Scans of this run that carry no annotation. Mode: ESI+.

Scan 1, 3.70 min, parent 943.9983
(145.102 : 15);(173.133 : 16);(177.092 : 13);(202.130 : 15);(271.094 : 17);(275.182 : 14);(280.223 : 12);(317.184 : 14);(385.199 : 12);(405.250 : 12);(483.052 : 13);(532.186 : 12);(583.073 : 12);(943.994 : 100)

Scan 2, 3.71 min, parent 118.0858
(100.034 : 15);(118.085 : 100)

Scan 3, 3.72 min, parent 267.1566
(105.030 : 19);(175.113 : 11);(179.182 : 9);(203.136 : 13);(227.092 : 11);(228.229 : 18);(240.147 : 7);(249.225 : 3);(267.156 : 100)

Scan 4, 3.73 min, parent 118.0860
(118.086 : 100)

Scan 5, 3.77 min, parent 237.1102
(151.025 : 11);(161.096 : 10);(177.018 : 14);(195.961 : 12);(201.000 : 9);(211.932 : 4);(221.192 : 12);(233.064 : 12);(237.109 : 100)

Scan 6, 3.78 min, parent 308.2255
(83.080 : 22);(102.066 : 29);(181.160 : 15);(187.114 : 36);(203.001 : 18);(230.159 : 20);(246.154 : 18);(271.163 : 16);(285.078 : 26);(289.227 : 16);(290.184 : 18);(290.219 : 21);(291.221 : 19);(308.222 : 100)

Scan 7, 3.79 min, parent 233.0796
(156.124 : 6);(161.084 : 16);(196.105 : 25);(197.120 : 21);(217.118 : 13);(233.082 : 100)

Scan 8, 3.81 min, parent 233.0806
(107.084 : 90);(133.062 : 66);(155.066 : 83);(171.066 : 72);(177.056 : 100);(189.162 : 20)

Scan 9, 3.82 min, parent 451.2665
(139.046 : 12);(167.109 : 13);(174.078 : 18);(177.054 : 18);(203.071 : 22);(235.075 : 13);(251.130 : 13);(309.179 : 19);(348.172 : 16);(360.231 : 12);(417.213 : 12);(429.013 : 12);(449.254 : 25);(451.269 : 100)

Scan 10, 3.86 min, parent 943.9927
(131.089 : 23);(132.105 : 20);(187.075 : 18);(191.074 : 23);(197.110 : 26);(209.080 : 17);(231.136 : 21);(247.139 : 23);(304.105 : 18);(360.096 : 18);(373.133 : 17);(400.167 : 17);(496.809 : 20);(944.001 : 100)

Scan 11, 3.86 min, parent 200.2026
(109.147 : 28);(114.093 : 80);(135.080 : 100);(181.146 : 80)

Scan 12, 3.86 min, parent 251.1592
(95.049 : 100);(123.117 : 72);(133.011 : 46);(163.138 : 68);(217.120 : 60);(217.189 : 96);(231.057 : 35)

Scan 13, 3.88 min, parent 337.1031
(177.052 : 11);(182.092 : 7);(195.091 : 8);(217.085 : 9);(219.097 : 10);(277.178 : 9);(289.056 : 8);(289.165 : 10);(319.282 : 11);(333.169 : 9);(335.115 : 8);(335.179 : 12);(335.217 : 12);(337.108 : 100)

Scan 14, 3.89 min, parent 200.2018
(109.091 : 19);(200.199 : 100)

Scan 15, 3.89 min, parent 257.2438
(85.099 : 23);(95.077 : 32);(123.114 : 12);(133.095 : 17);(197.193 : 14);(220.214 : 17);(238.224 : 51);(257.245 : 100)

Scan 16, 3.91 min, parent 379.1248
(135.079 : 19);(175.092 : 13);(195.141 : 16);(209.082 : 22);(229.156 : 22);(248.151 : 16);(254.178 : 18);(281.071 : 17);(283.151 : 12);(293.221 : 24);(336.166 : 20);(361.161 : 14);(363.200 : 16);(379.119 : 100)

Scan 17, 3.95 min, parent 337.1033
(109.071 : 2);(131.085 : 7);(170.121 : 6);(191.186 : 5);(222.085 : 4);(241.113 : 5);(257.252 : 6);(296.211 : 7);(301.096 : 5);(335.063 : 7);(335.214 : 12);(337.108 : 100)

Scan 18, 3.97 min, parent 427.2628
(111.081 : 7);(165.130 : 15);(167.108 : 9);(183.137 : 9);(197.113 : 9);(231.124 : 9);(233.156 : 8);(261.148 : 9);(264.133 : 7);(273.042 : 7);(350.218 : 10);(409.343 : 8);(425.195 : 17);(427.266 : 100)

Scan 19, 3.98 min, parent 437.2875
(95.047 : 11);(162.935 : 12);(193.111 : 12);(229.125 : 15);(229.151 : 13);(241.009 : 10);(293.209 : 10);(295.188 : 11);(311.194 : 10);(330.163 : 15);(349.141 : 11);(427.042 : 10);(435.273 : 31);(437.288 : 100)

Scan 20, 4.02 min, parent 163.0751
(106.034 : 14);(119.081 : 10);(139.981 : 10);(163.077 : 100)

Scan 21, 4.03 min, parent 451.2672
(163.119 : 20);(165.092 : 14);(225.112 : 12);(231.178 : 11);(251.125 : 11);(310.205 : 12);(331.114 : 10);(332.043 : 10);(335.188 : 25);(337.139 : 12);(338.156 : 10);(393.220 : 13);(414.214 : 10);(451.263 : 100)

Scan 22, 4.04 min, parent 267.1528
(110.079 : 16);(163.149 : 28);(173.101 : 18);(219.085 : 10);(228.228 : 18);(238.169 : 20);(245.075 : 17);(248.259 : 18);(251.160 : 17);(267.152 : 100)

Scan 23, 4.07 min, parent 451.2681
(140.065 : 7);(192.103 : 8);(209.146 : 9);(233.121 : 15);(251.125 : 10);(264.132 : 10);(309.167 : 9);(313.202 : 9);(336.192 : 15);(392.196 : 8);(393.231 : 12);(448.282 : 7);(449.269 : 19);(451.266 : 100)

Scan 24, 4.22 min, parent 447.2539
(134.043 : 8);(153.090 : 9);(175.073 : 9);(179.074 : 9);(209.049 : 14);(231.042 : 7);(235.122 : 7);(249.110 : 8);(349.152 : 9);(349.189 : 10);(359.181 : 8);(429.248 : 7);(445.209 : 9);(447.256 : 100)

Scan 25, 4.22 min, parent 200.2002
(102.090 : 32);(125.095 : 42);(137.096 : 15);(141.055 : 32);(200.203 : 100)

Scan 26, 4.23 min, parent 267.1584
(83.088 : 33);(93.066 : 26);(93.093 : 10);(97.066 : 18);(99.041 : 9);(113.136 : 26);(173.090 : 19);(219.057 : 20);(224.040 : 23);(232.218 : 28);(235.203 : 21);(250.151 : 15);(263.086 : 18);(267.155 : 100)

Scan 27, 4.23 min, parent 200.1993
(92.077 : 39);(153.970 : 33);(176.986 : 100);(182.165 : 91)

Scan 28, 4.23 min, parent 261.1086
(116.072 : 69);(187.115 : 100);(213.928 : 17);(214.990 : 16);(231.013 : 87);(234.123 : 25)

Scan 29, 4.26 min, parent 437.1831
(123.082 : 11);(143.099 : 12);(161.105 : 13);(175.113 : 10);(181.049 : 11);(194.091 : 11);(235.131 : 14);(236.139 : 12);(245.181 : 10);(377.153 : 17);(435.175 : 12);(435.247 : 26);(435.266 : 28);(437.180 : 100)

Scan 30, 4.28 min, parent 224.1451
(149.019 : 21);(151.076 : 18);(184.120 : 15);(195.144 : 25);(201.131 : 100);(224.143 : 27)

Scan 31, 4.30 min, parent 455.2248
(153.087 : 7);(207.137 : 7);(210.158 : 7);(239.123 : 100);(240.125 : 15);(273.108 : 8);(277.170 : 7);(278.093 : 7);(281.192 : 11);(321.237 : 8);(333.083 : 9);(422.127 : 8);(453.253 : 10);(455.219 : 95)

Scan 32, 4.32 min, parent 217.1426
(125.093 : 8);(143.105 : 3);(144.106 : 3);(156.078 : 4);(171.108 : 4);(171.141 : 6);(189.115 : 5);(199.098 : 4);(199.131 : 11);(203.129 : 4);(217.146 : 100)

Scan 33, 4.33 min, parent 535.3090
(157.081 : 42);(161.073 : 48);(177.116 : 76);(188.073 : 39);(189.035 : 64);(191.105 : 46);(249.140 : 51);(295.160 : 50);(317.141 : 40);(324.081 : 46);(338.122 : 42);(359.254 : 53);(496.003 : 42);(533.326 : 100)

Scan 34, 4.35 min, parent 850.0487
(179.136 : 7);(227.930 : 7);(273.143 : 7);(281.131 : 7);(299.929 : 9);(314.186 : 8);(317.186 : 6);(327.128 : 8);(359.951 : 9);(563.980 : 13);(675.981 : 7);(808.000 : 100);(808.996 : 10);(850.056 : 42)

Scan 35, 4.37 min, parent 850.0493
(81.032 : 6);(131.087 : 9);(232.924 : 6);(278.094 : 7);(308.979 : 5);(317.930 : 7);(388.986 : 6);(411.959 : 5);(451.955 : 7);(655.986 : 10);(675.995 : 12);(808.003 : 100);(808.996 : 12);(850.052 : 31)

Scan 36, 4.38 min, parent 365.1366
(167.071 : 17);(178.122 : 15);(282.106 : 27);(328.243 : 11);(334.134 : 9);(341.227 : 6);(347.172 : 13);(348.269 : 13);(363.057 : 19);(363.188 : 32);(365.139 : 100)

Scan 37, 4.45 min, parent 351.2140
(100.037 : 54);(123.077 : 59);(169.086 : 44);(181.034 : 13);(183.099 : 61);(231.176 : 21);(246.090 : 46);(275.158 : 43);(323.076 : 27);(329.157 : 13);(348.201 : 63);(349.200 : 43);(351.211 : 100)

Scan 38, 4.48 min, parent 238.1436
(163.120 : 16);(178.126 : 18);(217.066 : 12);(238.146 : 100)

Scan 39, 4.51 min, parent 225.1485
(119.085 : 14);(123.047 : 18);(177.981 : 13);(182.960 : 18);(190.932 : 4);(221.040 : 17);(225.152 : 100)

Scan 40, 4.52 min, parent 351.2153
(112.122 : 23);(129.060 : 21);(211.032 : 15);(269.130 : 16);(313.234 : 11);(333.130 : 9);(349.205 : 62);(351.210 : 100)

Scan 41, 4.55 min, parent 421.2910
(209.129 : 9);(245.118 : 17);(265.104 : 12);(267.162 : 9);(274.236 : 8);(274.256 : 7);(336.814 : 9);(339.153 : 9);(343.195 : 12);(355.124 : 7);(359.140 : 9);(404.292 : 8);(419.281 : 13);(421.290 : 100)

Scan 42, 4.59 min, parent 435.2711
(105.072 : 77);(139.071 : 59);(166.979 : 71);(177.129 : 53);(209.078 : 100);(245.147 : 61);(259.016 : 43);(302.173 : 42);(307.187 : 52);(319.182 : 73);(377.229 : 78);(399.234 : 65);(433.253 : 66);(433.296 : 45)

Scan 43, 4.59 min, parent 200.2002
(107.091 : 30);(155.114 : 32);(156.982 : 17);(158.076 : 28);(158.963 : 8);(181.088 : 22);(182.111 : 20);(200.203 : 100)

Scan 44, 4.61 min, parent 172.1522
(112.068 : 13);(114.089 : 26);(128.106 : 100);(129.105 : 21);(130.084 : 12);(142.123 : 81);(145.109 : 13);(156.131 : 12);(161.124 : 14);(167.009 : 16);(168.133 : 17);(169.137 : 15);(170.162 : 18);(172.152 : 79)

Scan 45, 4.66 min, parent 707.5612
(240.231 : 21);(242.112 : 8);(262.222 : 12);(278.177 : 10);(307.274 : 27);(335.178 : 11);(365.280 : 100);(366.283 : 46);(411.276 : 10);(428.288 : 11);(442.165 : 7);(467.356 : 10);(687.350 : 8);(707.563 : 34)

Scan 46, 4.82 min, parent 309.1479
(121.099 : 10);(135.111 : 10);(161.095 : 10);(162.068 : 28);(179.070 : 11);(179.100 : 10);(207.075 : 15);(213.113 : 12);(221.071 : 10);(229.087 : 26);(235.077 : 10);(255.098 : 13);(280.116 : 13);(309.151 : 100)

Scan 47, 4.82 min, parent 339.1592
(102.089 : 9);(105.074 : 16);(155.111 : 10);(171.138 : 9);(195.118 : 12);(221.119 : 8);(224.113 : 7);(296.288 : 9);(298.256 : 2);(321.234 : 9);(322.227 : 7);(337.093 : 27);(337.240 : 15);(339.155 : 100)

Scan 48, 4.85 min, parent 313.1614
(142.135 : 13);(149.058 : 16);(165.121 : 14);(191.140 : 13);(209.116 : 23);(227.243 : 12);(237.170 : 14);(251.206 : 13);(253.174 : 17);(293.174 : 16);(295.229 : 20);(297.248 : 12);(311.206 : 15);(313.161 : 100)

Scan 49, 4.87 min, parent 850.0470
(431.946 : 3);(523.955 : 4);(543.959 : 4);(563.974 : 4);(583.975 : 4);(655.977 : 6);(656.993 : 3);(675.979 : 16);(676.985 : 3);(695.986 : 3);(808.002 : 100);(809.008 : 21);(810.023 : 4);(850.041 : 36)

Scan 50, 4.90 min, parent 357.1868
(183.101 : 3);(184.117 : 3);(189.165 : 3);(243.206 : 4);(254.250 : 14);(292.194 : 3);(293.240 : 2);(306.086 : 3);(322.234 : 5);(337.229 : 2);(341.233 : 7);(345.204 : 3);(355.158 : 6);(357.188 : 100)

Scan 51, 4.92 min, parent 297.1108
(123.047 : 11);(142.939 : 15);(165.159 : 10);(199.152 : 11);(221.154 : 9);(239.241 : 10);(252.157 : 9);(255.238 : 9);(261.182 : 14);(269.210 : 10);(277.183 : 9);(278.215 : 7);(279.187 : 21);(297.108 : 100)

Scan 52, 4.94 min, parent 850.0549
(224.025 : 2);(348.922 : 2);(411.932 : 4);(431.951 : 2);(440.987 : 2);(523.946 : 2);(543.957 : 6);(563.973 : 6);(675.978 : 14);(808.002 : 100);(809.000 : 14);(809.117 : 2);(850.046 : 41)

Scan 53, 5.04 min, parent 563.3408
(131.047 : 13);(137.094 : 13);(191.096 : 9);(215.140 : 9);(235.091 : 12);(260.176 : 12);(281.254 : 10);(295.121 : 10);(335.239 : 9);(349.183 : 10);(544.353 : 10);(547.051 : 12);(561.350 : 23);(563.342 : 100)

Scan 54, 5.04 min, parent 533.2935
(97.099 : 8);(183.095 : 6);(296.155 : 6);(337.172 : 6);(365.248 : 6);(411.269 : 7);(420.208 : 8);(435.283 : 7);(453.274 : 9);(463.288 : 7);(475.276 : 9);(530.331 : 6);(531.359 : 7);(533.292 : 100)

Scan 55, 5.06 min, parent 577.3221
(104.956 : 13);(165.085 : 14);(172.106 : 12);(211.166 : 17);(213.120 : 13);(231.221 : 15);(255.202 : 14);(267.204 : 11);(291.203 : 13);(299.164 : 51);(319.142 : 14);(519.305 : 25);(575.304 : 20);(577.320 : 100)

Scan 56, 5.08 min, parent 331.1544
(98.990 : 12);(104.071 : 8);(148.990 : 100);(150.069 : 8);(155.115 : 10);(163.107 : 8);(168.003 : 8);(173.132 : 12);(235.211 : 12);(239.219 : 10);(251.206 : 11);(311.255 : 9);(315.130 : 8);(331.150 : 67)

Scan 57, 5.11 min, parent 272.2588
(114.127 : 9);(169.083 : 36);(183.169 : 7);(195.177 : 8);(217.117 : 14);(235.143 : 28);(239.288 : 5);(254.251 : 89);(255.266 : 31);(256.065 : 10);(272.261 : 100)

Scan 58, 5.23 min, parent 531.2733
(99.078 : 22);(118.088 : 31);(119.087 : 100);(133.059 : 42);(135.081 : 24);(163.113 : 23);(167.113 : 28);(167.143 : 20);(239.227 : 27);(372.248 : 18);(397.218 : 19);(409.261 : 17);(411.187 : 21);(519.227 : 21)

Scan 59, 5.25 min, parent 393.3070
(126.052 : 30);(150.134 : 16);(166.042 : 16);(221.151 : 12);(267.210 : 16);(268.267 : 20);(269.275 : 11);(290.252 : 41);(291.244 : 14);(293.208 : 11);(335.303 : 100);(336.302 : 15);(373.247 : 15);(373.292 : 13)

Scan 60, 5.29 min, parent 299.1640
(93.067 : 25);(151.106 : 30);(164.149 : 19);(178.126 : 24);(257.236 : 28);(261.227 : 18);(263.195 : 18);(263.239 : 21);(279.190 : 16);(280.260 : 100);(281.214 : 34);(282.207 : 25);(297.233 : 37);(297.289 : 18)

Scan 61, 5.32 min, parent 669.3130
(189.112 : 12);(283.237 : 16);(327.198 : 48);(327.245 : 18);(345.207 : 100);(346.211 : 28);(347.206 : 11);(363.180 : 11);(489.352 : 28);(537.318 : 11);(571.350 : 46);(572.359 : 23);(665.413 : 12);(669.312 : 42)

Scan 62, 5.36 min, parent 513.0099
(98.984 : 5);(109.006 : 8);(206.982 : 100);(282.991 : 36);(284.991 : 8);(359.000 : 26);(359.994 : 2);(360.996 : 15);(435.005 : 28);(436.010 : 4);(437.004 : 32);(438.999 : 10);(511.012 : 21);(513.014 : 34)

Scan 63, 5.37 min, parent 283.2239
(95.082 : 9);(96.054 : 11);(123.118 : 5);(211.091 : 16);(227.123 : 6);(240.232 : 5);(241.856 : 4);(243.229 : 14);(244.232 : 7);(246.197 : 9);(248.244 : 8);(265.217 : 9);(280.707 : 3);(283.225 : 100)

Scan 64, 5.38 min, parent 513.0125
(98.984 : 7);(109.005 : 5);(206.983 : 100);(282.990 : 26);(283.994 : 3);(284.988 : 6);(358.997 : 22);(360.997 : 11);(435.005 : 24);(436.008 : 4);(437.005 : 26);(438.996 : 4);(511.015 : 13);(513.012 : 24)

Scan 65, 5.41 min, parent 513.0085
(98.984 : 4);(188.972 : 3);(206.980 : 100);(282.991 : 26);(284.999 : 3);(358.995 : 18);(360.002 : 3);(360.993 : 11);(361.993 : 3);(435.001 : 20);(437.001 : 19);(438.998 : 3);(511.016 : 8);(513.008 : 19)

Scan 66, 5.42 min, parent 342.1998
(83.080 : 26);(91.056 : 45);(105.032 : 30);(107.067 : 100);(163.082 : 36);(183.175 : 28);(187.028 : 34);(225.135 : 38);(240.234 : 86);(241.239 : 40);(261.256 : 36);(277.248 : 27);(280.263 : 29);(340.113 : 35)

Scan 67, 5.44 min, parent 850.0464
(458.983 : 5);(532.988 : 12);(533.993 : 4);(534.987 : 21);(535.997 : 6);(536.988 : 20);(537.985 : 5);(563.959 : 4);(563.988 : 6);(655.967 : 5);(675.980 : 13);(807.996 : 100);(809.008 : 11);(850.044 : 31)

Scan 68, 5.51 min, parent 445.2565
(151.096 : 18);(167.086 : 6);(177.105 : 9);(195.119 : 6);(225.012 : 5);(263.221 : 6);(305.267 : 100);(306.268 : 20);(325.295 : 6);(350.303 : 8);(369.149 : 5);(385.223 : 9);(415.218 : 5);(429.298 : 5)

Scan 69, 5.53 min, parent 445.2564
(109.102 : 21);(133.091 : 18);(151.099 : 41);(168.073 : 12);(189.176 : 11);(195.121 : 22);(201.166 : 13);(213.166 : 11);(234.225 : 9);(305.267 : 100);(306.272 : 41);(351.147 : 14);(385.220 : 12);(427.269 : 9)

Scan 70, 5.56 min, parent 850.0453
(248.921 : 10);(319.936 : 10);(327.253 : 21);(359.187 : 6);(371.270 : 9);(407.207 : 35);(451.233 : 6);(467.220 : 5);(563.976 : 9);(675.981 : 10);(808.000 : 100);(808.948 : 5);(809.007 : 25);(809.994 : 5)

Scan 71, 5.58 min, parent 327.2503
(121.061 : 10);(183.112 : 7);(199.043 : 12);(211.128 : 13);(214.001 : 7);(266.147 : 8);(268.257 : 14);(285.283 : 15);(309.239 : 9);(325.318 : 9);(327.249 : 100)

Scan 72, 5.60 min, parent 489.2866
(89.061 : 8);(133.086 : 7);(177.112 : 5);(195.121 : 25);(196.126 : 7);(239.149 : 4);(349.297 : 100);(350.299 : 18);(393.319 : 5);(407.332 : 4);(410.347 : 10);(429.263 : 4);(469.332 : 4);(487.309 : 4)

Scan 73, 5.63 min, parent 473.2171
(127.109 : 2);(133.085 : 3);(177.107 : 2);(199.141 : 2);(238.137 : 2);(239.147 : 14);(240.150 : 2);(322.197 : 2);(349.248 : 2);(353.264 : 3);(393.324 : 7);(394.328 : 5);(471.304 : 2);(473.215 : 100)

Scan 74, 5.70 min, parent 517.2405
(133.084 : 6);(149.065 : 3);(199.212 : 3);(243.233 : 7);(283.176 : 17);(284.179 : 4);(287.258 : 3);(397.310 : 3);(413.276 : 3);(437.348 : 69);(438.347 : 17);(455.358 : 4);(459.284 : 3);(517.242 : 100)

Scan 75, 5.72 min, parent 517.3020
(89.057 : 5);(133.084 : 9);(177.112 : 15);(195.122 : 3);(199.212 : 2);(243.231 : 6);(283.173 : 13);(284.173 : 2);(287.261 : 4);(437.345 : 100);(438.348 : 22);(439.348 : 5);(455.356 : 2)

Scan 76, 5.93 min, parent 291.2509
(85.101 : 36);(89.063 : 46);(113.087 : 29);(117.090 : 34);(133.081 : 19);(151.075 : 22);(151.097 : 100);(179.115 : 30);(189.160 : 25);(233.152 : 27);(255.235 : 25);(273.191 : 26);(273.232 : 20);(275.277 : 26)

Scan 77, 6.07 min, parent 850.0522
(245.932 : 4);(272.254 : 14);(317.212 : 4);(339.938 : 4);(431.948 : 4);(451.948 : 7);(543.961 : 6);(563.967 : 6);(564.962 : 4);(583.970 : 4);(675.973 : 13);(807.998 : 100);(809.000 : 22);(850.045 : 44)

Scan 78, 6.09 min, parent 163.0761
(77.151 : 3);(85.158 : 4);(94.575 : 1);(105.035 : 36);(105.157 : 2);(144.554 : 1);(163.078 : 100)

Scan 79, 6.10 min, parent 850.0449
(147.073 : 4);(153.004 : 3);(245.936 : 4);(299.928 : 7);(319.928 : 7);(391.931 : 5);(543.963 : 5);(563.973 : 4);(655.971 : 5);(675.994 : 8);(808.005 : 100);(809.023 : 18);(810.017 : 7);(850.044 : 35)

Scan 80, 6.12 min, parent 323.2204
(93.069 : 100);(97.099 : 79);(151.149 : 27);(165.093 : 97);(195.139 : 72);(207.178 : 57);(263.223 : 14);(267.127 : 59);(273.165 : 30);(280.164 : 61);(289.160 : 52);(305.242 : 49);(306.258 : 49);(321.249 : 70)

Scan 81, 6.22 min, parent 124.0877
(123.039 : 14);(123.064 : 10);(124.086 : 100)

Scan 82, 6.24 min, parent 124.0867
(99.951 : 11);(124.087 : 100)

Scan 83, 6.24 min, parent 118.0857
(118.086 : 100);(118.118 : 12)

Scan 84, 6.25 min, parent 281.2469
(97.099 : 39);(120.080 : 17);(125.129 : 19);(161.131 : 19);(167.143 : 36);(171.144 : 22);(179.142 : 34);(183.160 : 19);(243.206 : 33);(245.218 : 17);(247.200 : 22);(263.234 : 100);(264.235 : 36);(279.247 : 20)

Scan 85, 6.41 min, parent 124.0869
(107.061 : 11);(124.088 : 100)

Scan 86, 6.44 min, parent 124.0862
(108.046 : 10);(124.087 : 100)

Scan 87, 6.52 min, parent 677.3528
(120.094 : 2);(163.113 : 2);(219.142 : 1);(323.255 : 2);(557.410 : 12);(558.406 : 4);(559.421 : 1);(574.396 : 1);(575.411 : 1);(577.421 : 2);(597.466 : 2);(598.459 : 2);(675.427 : 2);(677.350 : 100)

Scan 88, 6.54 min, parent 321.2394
(123.116 : 4);(141.129 : 5);(165.160 : 4);(169.122 : 5);(211.205 : 8);(262.209 : 5);(277.211 : 5);(284.265 : 5);(285.236 : 9);(287.239 : 6);(303.249 : 11);(305.251 : 5);(319.224 : 16);(321.236 : 100)

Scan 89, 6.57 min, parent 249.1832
(109.060 : 14);(113.058 : 10);(124.081 : 9);(135.076 : 8);(135.112 : 7);(150.059 : 3);(208.071 : 8);(222.120 : 3);(249.181 : 100)

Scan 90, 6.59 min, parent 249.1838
(124.087 : 18);(135.081 : 19);(175.107 : 9);(191.102 : 11);(249.180 : 100)

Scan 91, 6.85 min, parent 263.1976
(107.073 : 77);(165.133 : 66);(205.088 : 77);(217.144 : 100);(229.205 : 46);(245.225 : 65);(261.151 : 33)

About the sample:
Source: Homo sapiens
Mass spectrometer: maXis
Preparation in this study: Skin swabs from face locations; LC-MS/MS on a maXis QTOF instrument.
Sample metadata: treatment: Colgate facial cleanser; time: day 14, 24 hours after use; material: facial skin swab
Dataset: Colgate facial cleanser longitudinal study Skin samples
